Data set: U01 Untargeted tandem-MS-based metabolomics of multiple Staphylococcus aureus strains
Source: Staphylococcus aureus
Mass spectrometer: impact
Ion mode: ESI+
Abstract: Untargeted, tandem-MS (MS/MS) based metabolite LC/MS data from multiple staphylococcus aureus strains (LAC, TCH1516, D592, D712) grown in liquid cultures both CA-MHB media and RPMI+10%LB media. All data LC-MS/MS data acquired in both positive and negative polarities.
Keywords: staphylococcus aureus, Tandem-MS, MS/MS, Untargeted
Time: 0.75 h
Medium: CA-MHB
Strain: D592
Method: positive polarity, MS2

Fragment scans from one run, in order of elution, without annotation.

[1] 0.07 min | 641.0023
dominant: 602.028	603.016
intermediate: 152.058	298.052	306.960	378.790	417.974	455.984	456.015	474.741	524.748	582.003	595.948	619.962

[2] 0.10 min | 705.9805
dominant: 644.012	705.977
intermediate: 602.032
minor: 293.939	394.048	436.687	442.463	507.898	537.999	582.015	622.025	639.973	645.000	645.993	665.970	685.960

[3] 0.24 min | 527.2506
dominant: 191.077
intermediate: 150.017	164.029	177.024
minor: 164.933	165.027	169.092	179.999	191.043	192.073	198.863	206.896	210.016	219.085	222.885	244.868	246.867	251.027	254.826	257.902	257.944	271.966	302.824	304.828	306.809	320.067	328.870	359.169

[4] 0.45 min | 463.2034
dominant: 127.085	175.089	245.077
intermediate: 134.044	203.085	217.082	227.066	233.096
minor: 84.041	102.053	104.052	128.087	148.060	155.080	171.076	176.092	181.061	182.044	186.057	187.108	188.074	189.087	199.072	246.080	247.130	251.150	261.090	263.087

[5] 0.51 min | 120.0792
dominant: 103.053
intermediate: 91.053	120.079
minor: 77.038	92.057	102.045	104.056	117.057	118.064

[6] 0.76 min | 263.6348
dominant: 110.070
intermediate: 227.115
minor: 83.059	84.043	86.095	93.043	111.074	121.040	129.103	143.118	156.074	166.062	178.133	181.104	209.102	217.148	228.118	234.123	244.165	245.141	246.154	251.148

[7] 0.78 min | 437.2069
dominant: 110.069	136.073	156.074	203.102
intermediate: 207.110
minor: 86.095	102.052	111.072	130.088	137.077	141.063	143.117	148.059	157.078	169.059	175.098	180.077	185.091	187.107	187.141	204.108	205.110	213.123	215.136	235.109	254.153	269.160	419.199

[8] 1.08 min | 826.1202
dominant: 622.030
intermediate: 188.070
minor: 146.059	189.073	205.097	623.032	624.033

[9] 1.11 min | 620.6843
dominant: 540.006
intermediate: 201.123	393.970	455.987	475.993	477.990	558.020
minor: 130.049	147.075	185.054	202.126	228.100	245.078	262.105	274.932	287.947	289.946	331.956	333.951	351.963	352.947	353.954	395.960	413.976	415.974	457.984	478.986	541.006

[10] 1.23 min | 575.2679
dominant: 244.093	373.136
intermediate: 133.059	215.139	216.097
minor: 129.064	147.076	171.074	197.127	198.086	203.139	225.123	226.083	227.102	241.082	243.133	245.094	258.108	310.099	328.111	332.181	345.141	356.110	374.138	428.215	458.226	486.221	575.274

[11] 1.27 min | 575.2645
dominant: 244.091	373.135
intermediate: 133.060	215.139	216.098	245.096	428.211
minor: 129.064	171.072	197.127	198.086	199.068	199.105	203.138	217.085	217.131	225.121	226.078	241.080	243.132	244.128	328.114	331.162	345.143	355.126	356.109	374.134	486.217

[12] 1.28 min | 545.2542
dominant: 230.114
intermediate: 213.089
minor: 86.094	133.050	157.056	171.112	175.054	183.147	187.108	199.073	199.111	203.069	203.110	204.078	215.143	227.079	227.100	229.114	231.111	244.124	244.134	245.109	282.108	300.156	332.114	332.148	343.197	344.184

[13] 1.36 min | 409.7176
dominant: 129.100	240.134
intermediate: 84.077	102.051	120.080	195.115	197.129	214.120	215.141	222.125	245.072	321.194	339.200	357.211
minor: 130.052	133.063	136.040	148.058	157.098	182.102	183.152	199.071	217.084	238.162	258.148	309.149	342.176	367.198

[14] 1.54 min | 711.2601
dominant: 296.124	344.181	413.203
intermediate: 167.081	227.103	321.155	349.149	414.204	478.193	595.272	613.281	711.257
minor: 139.086	199.109	229.117	247.129	250.118	268.128	297.125	326.169	345.185	450.197	496.205	576.169	577.263	594.185	596.274	614.287

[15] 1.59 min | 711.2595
dominant: 296.125	344.183	413.202
intermediate: 139.084	167.080	227.102	229.120	321.154	349.152	414.206	478.195	595.271	613.281	711.254
minor: 157.095	199.108	201.085	225.086	247.132	252.098	268.128	278.114	326.168	345.185	450.194	594.171	596.277	614.289

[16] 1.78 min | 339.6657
dominant: 235.083
intermediate: 190.063	217.070	304.104	322.117
minor: 110.067	120.083	129.103	130.049	165.074	168.024	180.075	189.080	191.067	193.079	218.058	227.105	234.162	236.087	244.126	259.080	271.072	276.106	277.090	287.092	294.122	305.113	323.120

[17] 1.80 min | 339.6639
dominant: 235.083
intermediate: 190.061	217.070	294.122	304.106	322.117
minor: 84.045	110.070	130.049	147.076	165.074	168.033	189.074	191.060	193.070	207.087	218.055	227.099	236.087	244.135	259.084	280.167	286.092	287.077	295.112	299.092	305.101	323.117

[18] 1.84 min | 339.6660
dominant: 235.082
intermediate: 110.070	190.058	217.069	294.117	304.102	322.114
minor: 121.035	129.098	130.051	134.068	147.073	162.063	165.070	179.093	180.075	189.075	193.069	207.089	212.127	218.053	227.100	236.085	244.161	276.104	295.127	305.086	323.117

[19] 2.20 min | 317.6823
dominant: 129.100	136.074	227.103	244.130
intermediate: 84.079	91.052	119.047	130.048	147.076	173.127	210.160	247.143	256.166
minor: 84.043	130.105	137.078	147.042	181.133	183.149	199.109	226.156	227.138	228.105	238.154	245.130	254.152	275.139	292.168

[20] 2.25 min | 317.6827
dominant: 129.102	136.075
intermediate: 84.079	119.047	130.049	147.077	210.158	227.104	244.130	256.168	275.137	292.165
minor: 84.043	91.051	107.049	110.070	130.102	137.079	142.088	147.042	173.128	181.133	200.173	226.157	227.139	245.130	247.145	300.172

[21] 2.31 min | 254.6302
dominant: 110.070
intermediate: 227.115
minor: 81.043	84.042	86.088	93.042	109.949	111.074	112.071	122.067	127.051	136.073	136.093	141.063	158.095	159.093	161.087	166.060	167.114	183.149	186.040	193.088	209.104	210.094	218.143	228.112	233.141	247.159

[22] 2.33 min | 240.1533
dominant: 110.070
intermediate: 178.134	235.121
minor: 83.056	93.044	94.056	111.072	116.070	118.064	120.054	121.992	133.067	156.073	161.104	162.102	163.127	166.059	177.086	188.124	189.109	190.133	207.103	223.158	234.125	236.121

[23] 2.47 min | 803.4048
dominant: 314.171	576.303
intermediate: 215.139	217.118	315.173	363.177	576.804	577.306
minor: 110.070	155.092	183.148	235.119	249.100	266.126	316.178	405.723	406.225	419.721	420.222	455.210	468.247	468.749	500.236	524.310	573.314	577.808	628.296	629.300

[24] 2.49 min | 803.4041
dominant: 314.171	576.301
intermediate: 215.139	217.118	315.171	419.721	576.803	577.305
minor: 155.091	195.113	216.142	218.122	229.118	235.119	266.124	346.198	363.179	405.723	420.222	455.212	468.245	468.749	500.238	524.307	573.312	577.809	628.295	629.299

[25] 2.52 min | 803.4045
dominant: 314.171	576.302
intermediate: 215.139	217.118	315.171	576.802	577.306
minor: 110.069	201.124	229.119	235.118	266.124	296.161	316.177	346.198	363.177	405.726	419.720	420.226	455.210	468.243	468.747	500.237	524.304	573.314	577.809	628.296	629.301

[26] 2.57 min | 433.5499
dominant: 110.070	217.118	221.104	285.102	310.144	332.654	388.170	413.162
intermediate: 155.092	183.149	193.108	199.108	204.076	207.125	235.119	266.126	276.111	278.144	296.162	324.140	333.155	349.164	356.171	363.178	374.172	388.672	389.169	391.173

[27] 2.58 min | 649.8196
dominant: 217.118	314.171
intermediate: 285.102	315.175	388.171
minor: 183.147	195.114	199.108	218.120	221.103	235.119	266.126	302.148	304.150	332.653	349.163	363.178	374.171	388.671	391.172	413.160	436.698	479.241	493.239	493.740	573.313	647.271	649.818

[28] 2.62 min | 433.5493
dominant: 110.070	217.119	221.103	235.118	285.101	310.143	332.654	349.163	363.178	388.170	413.161
intermediate: 101.069	155.091	165.076	181.097	183.149	193.107	207.123	266.124	276.109	278.144	296.159	314.169	324.141	356.172	374.172	388.670	391.172

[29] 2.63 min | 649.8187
dominant: 217.118	314.170
intermediate: 315.174	363.177	388.169
minor: 129.101	183.147	195.113	211.143	219.080	221.103	235.119	266.125	285.102	302.150	349.160	374.171	388.671	391.170	413.161	479.239	493.237	493.739	541.766	573.313	647.271	648.316	649.817

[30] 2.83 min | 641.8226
dominant: 217.119	314.172
intermediate: 235.120	269.108	315.175	363.180	380.173	397.166
minor: 110.070	166.061	183.149	218.121	241.111	252.080	266.126	270.112	302.149	324.659	380.674	391.174	398.169	428.700	471.247	485.242	485.744	573.315	631.279	641.824
